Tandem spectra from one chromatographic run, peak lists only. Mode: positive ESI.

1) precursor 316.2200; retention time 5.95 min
65.0179 60
67.0545 49
81.0702 78
83.0856 60
93.0699 82
95.0856 100
106.0862 89
109.1010 76
155.0107 76
253.1112 84
274.2285 55

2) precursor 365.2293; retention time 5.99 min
71.0857 2
81.0696 2
84.9597 2
107.0491 3
109.1012 1
119.0853 2
121.1006 1
266.8137 1
284.1537 2
307.1366 2
331.1057 2
365.2292 100

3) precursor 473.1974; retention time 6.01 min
136.9311 16
154.9418 29
172.9525 22
192.9573 4
210.9680 28
228.9783 19
233.9840 4
319.1939 31
337.2047 20
360.2210 11
399.1609 6
455.1866 41
456.1883 5
473.1978 100

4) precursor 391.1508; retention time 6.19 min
78.0224 3
81.0700 3
149.0235 11
309.1511 11
327.1582 3
391.1519 100

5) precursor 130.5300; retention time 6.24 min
77.9989 29
85.0067 3
86.0064 4
87.0041 100
88.0042 12
90.0083 1
94.0119 7
96.0093 5
97.0095 4
99.0137 4
110.0200 19
111.0201 4
113.9637 34
115.9640 2

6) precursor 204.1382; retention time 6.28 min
72.9374 6
90.9477 2
106.0650 3
113.9637 100
121.9579 21
127.9791 3
131.9743 31
139.9684 2
139.9819 5
154.9903 28
162.9846 4
163.0506 2
189.1144 1
204.1384 53

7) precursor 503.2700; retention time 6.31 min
59.0496 1
86.0967 2
89.0596 1
105.0708 1
467.2976 100
468.3013 12
503.2735 12

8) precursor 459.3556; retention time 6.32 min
50.9573 1
57.0704 1
69.0339 1
93.9073 1
162.1360 1
184.0744 1
379.2173 1
459.3557 100

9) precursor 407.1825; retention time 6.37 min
60.0070 1
103.8572 1
129.0522 7
323.1312 2
325.1461 32
343.1557 29
357.1744 2
366.1719 15
384.1595 3
407.1834 100

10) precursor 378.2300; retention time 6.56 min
241.1116 15
259.1208 4
295.1568 13
296.1613 10
313.1667 18
314.1725 4
319.1939 51
336.1878 4
337.2051 100
338.2087 5
355.2150 54
356.2177 5
360.2217 10
378.2303 32

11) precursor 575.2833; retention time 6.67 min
56.0216 4
89.0597 11
200.0766 5
368.1992 5
387.3726 5
455.3343 11
575.2848 100

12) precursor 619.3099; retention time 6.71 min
59.0496 9
89.0596 32
144.0967 6
619.3108 100

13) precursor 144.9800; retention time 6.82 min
62.9295 22
81.0145 1
103.9556 16
121.9661 100
122.0192 2
122.9698 1
131.9617 2
135.9818 2
144.9822 16

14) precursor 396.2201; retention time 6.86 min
121.1011 3
333.1517 3
335.1662 33
336.1789 3
337.1822 100
337.2791 3
338.1871 5
353.1771 4
355.1935 41
356.1953 3
376.1914 3
378.2077 36
379.2128 3
379.3127 3

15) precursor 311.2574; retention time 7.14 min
57.0705 43
67.0546 59
69.0704 35
81.0701 100
85.1012 90
93.0699 43
95.0854 96
109.1013 50
113.0962 82
121.1012 50
133.1011 40
261.2229 36
279.2318 96
311.2563 82

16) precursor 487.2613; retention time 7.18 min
177.0515 4
449.2868 100
450.2913 41
451.2947 17
487.2581 14

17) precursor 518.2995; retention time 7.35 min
77.0055 28
89.0596 7
95.0159 44
117.0729 9
118.0319 11
121.0314 6
145.0679 100
147.0472 50
161.0992 7
189.0942 32
191.0732 15
233.1204 14
239.0951 7
321.1721 17

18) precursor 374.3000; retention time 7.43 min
57.0705 4
76.9935 5
95.0856 7
121.1014 12
133.1016 7
246.2972 6
347.8232 6
357.2778 7
374.3051 100

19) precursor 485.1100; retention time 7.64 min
80.8711 4
292.0631 5
384.1109 6
485.1140 100

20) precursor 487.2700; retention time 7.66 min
57.0704 17
263.0465 15
313.2047 4
319.0726 1
319.1093 23
320.1147 1
375.1721 37
376.1761 2
431.2339 6
451.3030 100
452.3055 11

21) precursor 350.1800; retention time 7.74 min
55.9349 8
72.9374 9
90.9478 7
95.0855 8
305.1195 11
307.1349 57
308.1408 8
309.1506 100
310.1527 10
327.1615 76
328.1652 7
341.1782 7
348.1627 11
350.1776 60

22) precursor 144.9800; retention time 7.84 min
62.9295 24
80.9395 1
103.9556 23
121.9661 100
122.9696 1
131.9617 3
135.9818 1
144.9821 14

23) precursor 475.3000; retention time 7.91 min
57.0704 19
81.0702 1
95.0851 1
147.1171 2
251.0466 78
252.0504 4
307.1089 68
308.1116 4
363.1721 100
364.1755 7
371.1900 1
404.1987 1
419.2352 11
435.0939 1

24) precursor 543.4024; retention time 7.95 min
80.9484 6
81.0702 8
89.0597 10
89.1228 6
95.0858 9
184.0728 9
211.1067 7
226.0253 7
407.3204 8
453.3109 8
525.3953 12
543.4050 100

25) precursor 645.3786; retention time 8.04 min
57.0704 6
87.0442 2
161.0598 38
162.0630 2
175.1118 9
177.0912 3
205.0859 3
217.1225 100
218.1261 7
261.1484 25
269.1539 2
325.2160 39
326.2196 4
367.2271 2

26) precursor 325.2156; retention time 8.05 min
57.0704 5
69.0701 1
71.0859 2
74.9313 1
81.0701 1
85.1013 1
88.0757 2
95.0856 1
97.1012 1
102.0913 1
175.1114 1
284.2945 47
285.2965 3
325.2160 100

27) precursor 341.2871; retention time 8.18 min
57.0704 26
67.0546 23
69.0703 22
71.0858 23
75.0263 72
81.0702 29
83.0857 17
93.0366 100
95.0856 43
109.1014 21
116.0528 26
119.0525 18
145.0678 20
341.2896 58

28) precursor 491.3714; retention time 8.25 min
57.0703 1
67.0546 1
81.0702 2
90.9767 2
93.0702 1
95.0856 2
109.1012 2
121.8627 1
210.1853 38
227.2116 6
273.2096 1
427.1835 2
429.3695 2
491.3708 100

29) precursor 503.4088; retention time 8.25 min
67.0547 26
69.0702 37
81.0701 37
83.0857 25
93.0701 19
95.0856 35
97.1015 24
105.0700 20
107.0856 20
109.1010 33
119.0857 31
121.1012 21
467.3876 18
503.4156 100

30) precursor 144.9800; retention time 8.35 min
62.9295 23
103.9556 22
121.9661 100
122.9698 1
131.9617 4
135.9817 1
144.9821 13

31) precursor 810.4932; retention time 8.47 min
57.0704 3
59.0497 5
161.0594 24
176.1365 2
184.0741 16
217.1225 100
218.1261 4
261.1483 12
299.2538 3
309.1484 5
473.3053 4
545.8096 2
636.7058 3
643.3630 3

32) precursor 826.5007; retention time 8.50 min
59.0495 7
62.9822 5
88.9973 31
89.0600 5
162.9075 8
329.2423 100
330.2462 5
432.1906 17
445.1626 5
446.1708 14
450.2028 5
476.2183 4
607.1133 4
826.4982 14

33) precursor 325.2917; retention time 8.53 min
57.0704 6
69.0703 2
71.0859 2
75.0264 62
88.0757 2
93.0367 100
107.0524 8
116.0526 31
233.8999 10
238.8793 2
261.8942 15
284.2943 53
284.9115 5
325.2914 30

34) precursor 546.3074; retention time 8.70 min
57.0704 5
80.9478 4
94.9938 4
130.9035 4
140.0503 41
141.0341 100
143.1826 4
204.0128 24
365.2832 23
418.0105 4

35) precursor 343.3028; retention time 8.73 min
75.0263 63
79.0842 3
80.9481 3
83.0857 3
93.0367 100
95.0855 4
105.8510 2
107.0527 4
116.0524 38
156.1168 3
283.2624 11
284.2668 4
297.8926 12
303.0942 3

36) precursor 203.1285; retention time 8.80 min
72.9374 7
90.9477 3
112.9668 2
113.9638 100
127.9794 2
131.9743 28
145.9901 2
154.9904 29
155.9934 1
163.0982 1

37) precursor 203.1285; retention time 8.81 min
71.9297 1
72.9374 6
90.9477 2
112.9667 4
113.9638 100
127.9793 3
130.9771 1
131.9743 29
145.9902 2
154.9903 30
163.0982 2
187.0989 1

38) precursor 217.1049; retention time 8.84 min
80.9480 3
92.9001 1
94.8996 1
133.9294 9
135.9266 32
151.9404 12
152.9386 4
153.9371 36
171.9477 2
174.9558 6
175.0979 5
176.0816 3
176.9531 17
217.1051 100

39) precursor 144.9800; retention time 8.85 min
62.9295 23
103.9557 23
121.9662 100
122.9697 1
131.9618 3
135.9818 1
144.9823 14

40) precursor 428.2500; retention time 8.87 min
62.9300 3
81.0701 3
95.0856 3
103.9560 10
121.9663 100
144.9823 90
162.9695 13
204.0078 3
205.0294 11
219.0447 11
233.0606 4
247.0770 3
287.1803 9
359.0292 3

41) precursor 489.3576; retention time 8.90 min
67.0546 72
81.0701 100
93.0700 69
95.0856 88
107.0856 44
109.1014 49
119.0856 40
121.1013 64
135.1168 59
145.1011 49
147.1168 39
163.1119 57
471.3490 68
489.3533 99

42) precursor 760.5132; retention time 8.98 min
57.0340 2
59.0497 15
89.0597 1
115.0752 1
117.0911 5
133.0853 1
148.0039 100
184.0731 9
250.2178 1
266.0264 1
395.2563 2
484.2491 2
502.2601 12
520.2695 5

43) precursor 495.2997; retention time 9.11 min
57.0705 1
67.0547 3
81.0699 3
93.0704 1
95.0533 1
95.0856 3
104.1073 2
105.0698 1
109.1013 2
121.1011 2
184.0733 2
318.7918 3
381.7990 2
495.3001 100

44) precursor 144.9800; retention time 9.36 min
62.9295 22
103.9556 21
121.9662 100
122.9697 1
131.9618 3
135.9819 1
144.9823 14

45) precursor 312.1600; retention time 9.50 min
73.0287 100
89.0599 42
133.0861 33
239.1489 51

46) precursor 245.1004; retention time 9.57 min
66.0834 7
79.0544 7
107.9215 8
116.9518 30
126.9441 8
162.0668 8
180.9554 17
233.8241 8
245.0998 100

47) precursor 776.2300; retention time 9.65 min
59.0497 32
73.0472 59
91.0574 80
114.0735 28
167.0557 32
223.0640 34
225.0431 31
285.0093 57
299.0614 89
355.0701 100
356.0705 16
359.0287 55
371.1009 32
429.0891 18

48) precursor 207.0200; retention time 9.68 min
84.9458 1
115.9641 100
116.9725 4
129.9797 3
133.9746 21
138.9799 2
139.9878 1
142.9749 1
156.9907 20
165.1137 2
165.9909 6
184.0015 9
207.0175 6

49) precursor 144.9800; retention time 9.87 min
62.9295 23
103.9556 21
121.9661 100
122.9697 1
131.9617 3
135.9819 1
144.9821 16

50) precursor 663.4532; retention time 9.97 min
57.0703 15
59.0496 55
95.0849 8
115.9645 7
117.0908 11
196.9318 7
327.0764 37
383.1410 57
436.0181 7
439.2043 61
495.2648 100
549.6904 7
551.3286 57
607.3878 28

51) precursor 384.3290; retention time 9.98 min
65.9831 4
75.9185 4
77.0952 5
92.0528 19
93.0704 5
264.2988 6
314.1319 5
319.8596 5
343.2225 11
384.3291 100

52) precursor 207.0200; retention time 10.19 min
84.9459 1
115.9641 100
116.9724 4
125.9722 1
129.9797 3
133.9746 21
138.9799 2
139.9876 2
142.9747 2
156.9907 19
165.1136 1
165.9909 7
184.0016 9
207.0176 6

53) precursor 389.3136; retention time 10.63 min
66.9780 6
78.0414 6
88.1148 6
115.9639 61
189.0326 6
323.9857 8
389.3143 100

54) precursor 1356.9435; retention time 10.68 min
153.8066 7
242.0406 7
244.2451 7
245.0107 8
285.0560 7
383.1415 15
439.2018 40
495.2659 100
551.3284 72
607.3911 37
663.4542 54
908.5248 9

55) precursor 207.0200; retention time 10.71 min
84.9459 1
115.9641 100
116.9726 5
129.9798 2
133.9746 21
138.9800 2
139.9877 1
142.9747 2
156.9907 22
165.9909 7
184.0016 10
207.0177 5

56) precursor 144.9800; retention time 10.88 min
62.9294 24
80.9395 1
103.9556 21
121.9661 100
122.9696 1
131.9617 3
135.9817 1
144.9821 16

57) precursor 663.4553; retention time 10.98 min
57.0703 27
59.0496 7
91.0577 6
115.9638 6
182.9356 7
327.0785 31
383.1411 50
439.2041 83
495.2649 100
496.2702 15
533.7486 7
551.3278 45
572.4227 7
607.3922 25

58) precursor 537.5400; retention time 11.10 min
169.0141 3
281.2953 24
282.2787 100
283.2818 4
299.3055 22

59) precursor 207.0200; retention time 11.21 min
84.9458 1
102.9562 1
115.9641 100
116.9727 4
125.9724 1
129.9797 3
133.9746 21
138.9797 2
139.9877 1
142.9754 2
156.9907 22
165.9910 6
184.0014 10
207.0174 5

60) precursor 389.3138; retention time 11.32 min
115.9637 58
156.9907 14
220.0032 8
250.9180 7
354.6515 7
389.3136 100

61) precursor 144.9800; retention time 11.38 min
62.9294 22
103.9555 20
121.9661 100
122.9697 1
131.9617 3
135.9818 1
144.9821 16

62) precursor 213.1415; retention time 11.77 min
109.0760 6
129.0478 11
131.0271 3
145.0427 16
148.9771 10
149.9402 3
162.9927 37
186.0086 9
190.9874 9
191.0237 100
195.1311 9
197.1102 4
205.0393 3
213.1414 42

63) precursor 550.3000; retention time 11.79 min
54.9417 2
61.9160 2
64.9780 2
70.9580 2
90.9767 100
120.9663 10
158.9642 53
226.9517 37
277.9079 4
306.3046 3
521.7790 3

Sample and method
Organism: Mus musculus
MS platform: Q Exactive
Health: healthy
Method: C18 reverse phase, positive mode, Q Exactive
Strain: C57BL/6N
Material: serum
Treatment: control (no sleep deprivation)
Extract: methanol-water (4:1)
Data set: ONR Primary - plasma
Accession: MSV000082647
